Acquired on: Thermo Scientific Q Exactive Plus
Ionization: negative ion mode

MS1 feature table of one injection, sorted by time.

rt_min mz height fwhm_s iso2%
4.42 254.0677 4.6e5 3 -
4.42 551.6669 2.4e5 3 -
4.42 343.1042 1.1e5 3 -
4.42 344.1833 1.8e5 3 -
4.42 194.0463 1.1e5 4 -
4.44 374.1575 1.2e5 4 -
4.45 167.0353 4.9e5 4 -
4.45 302.1363 1.5e5 4 -
4.45 349.0935 1.0e5 5 -
4.46 233.1035 1.4e5 6 -
4.47 259.1304 8.5e5 4 -
4.47 189.0772 1.5e5 4 -
4.47 227.1043 1.3e5 5 -
4.47 237.0771 1.2e5 6 -
4.49 284.1257 1.2e5 7 -
4.49 346.1625 1.0e6 3 2
4.49 221.0936 9.6e5 4 -
4.49 158.0825 3.7e5 6 -
4.51 204.0305 1.0e6 4 -
4.51 129.0560 3.1e5 27 -
4.52 164.0721 2.7e5 5 -
4.52 316.1519 2.6e5 5 -
4.52 272.0605 2.2e5 3 -
4.52 208.0619 1.9e5 4 -
4.52 472.0925 9.8e4 3 -
4.54 407.1731 1.0e6 3 4
4.54 271.0706 2.8e5 7 -
4.54 249.0886 2.0e5 4 -
4.54 429.1549 1.7e5 3 -
4.54 116.0507 1.6e5 4 -
4.54 349.0135 1.3e5 9 18
4.54 151.0403 1.1e5 6 -
4.54 385.1412 1.1e5 4 -
4.54 99.0453 1.0e5 4 -
4.55 330.1677 8.3e5 3 -
4.55 357.0764 1.0e5 3 -
4.57 363.1092 4.0e5 3 -
4.57 135.0454 3.6e5 4 -
4.57 163.0404 3.3e5 4 -
4.57 385.0911 1.6e5 3 -
4.57 409.1987 1.1e5 4 -
4.57 282.0625 3.8e5 3 -
4.57 266.0288 1.9e5 5 -
4.57 249.0386 1.8e5 4 -
4.59 344.1469 1.2e5 4 -
4.59 286.0033 9.3e4 4 -
4.60 235.1093 1.1e5 4 -
4.62 288.1572 9.8e4 4 -
4.63 389.0734 1.6e5 3 -
4.64 265.0936 2.0e5 2 7
4.64 243.0515 1.3e5 3 -
4.65 433.0453 4.2e5 3 3
4.65 258.0447 1.6e5 3 -
4.65 221.0686 1.2e5 3 -
4.65 160.0408 9.8e4 4 -
4.67 258.0525 1.8e5 3 -
4.67 321.0483 9.3e4 3 -
4.68 225.0773 3.7e5 3 -
4.69 324.0236 5.0e5 3 8
4.69 216.1245 2.4e5 3 -
4.69 387.0194 1.4e5 3 8
4.69 316.1519 1.1e5 4 -
4.69 291.0992 2.6e5 3 -
4.69 405.1422 1.7e5 3 -
4.69 298.0396 1.0e5 3 -
4.72 259.1305 9.2e5 4 -
4.72 224.0570 1.9e5 4 -
4.72 312.1936 1.3e5 7 -
4.73 589.2276 2.0e5 4 -
4.74 186.0235 1.3e5 4 -
4.75 315.0663 1.3e5 3 -
4.75 190.0548 1.0e6 5 4
4.75 293.1150 5.3e5 4 -
4.75 452.2158 2.4e5 6 -
4.76 222.0777 1.7e5 4 -
4.76 232.0832 1.6e5 4 -
4.76 533.1315 1.3e5 3 -
4.77 373.1735 3.7e5 3 2
4.77 531.1154 1.5e5 3 -
4.77 436.1693 1.0e5 3 -
4.78 247.1093 3.9e5 3 -
4.79 342.1677 1.2e5 4 -
4.80 249.0887 9.4e4 4 -
4.81 229.1562 2.8e5 3 -
4.84 273.0080 1.5e5 24 6
4.84 409.1511 1.2e5 9 -
4.86 138.0199 2.0e5 4 -
4.86 94.0300 1.8e5 4 -
4.86 161.0823 1.1e5 4 -
4.87 232.1195 2.7e5 3 -
4.87 189.0773 2.7e5 3 -
4.87 241.0723 1.6e5 3 -
4.87 377.1225 1.0e5 3 -
4.89 188.0357 8.1e5 4 -
4.89 227.1043 2.7e5 9 -
4.89 144.0457 2.1e5 4 -
4.90 329.2088 1.2e5 4 -
4.91 165.1036 1.4e5 3 -
4.91 137.0610 4.8e5 4 -
4.91 227.0566 1.4e5 4 -
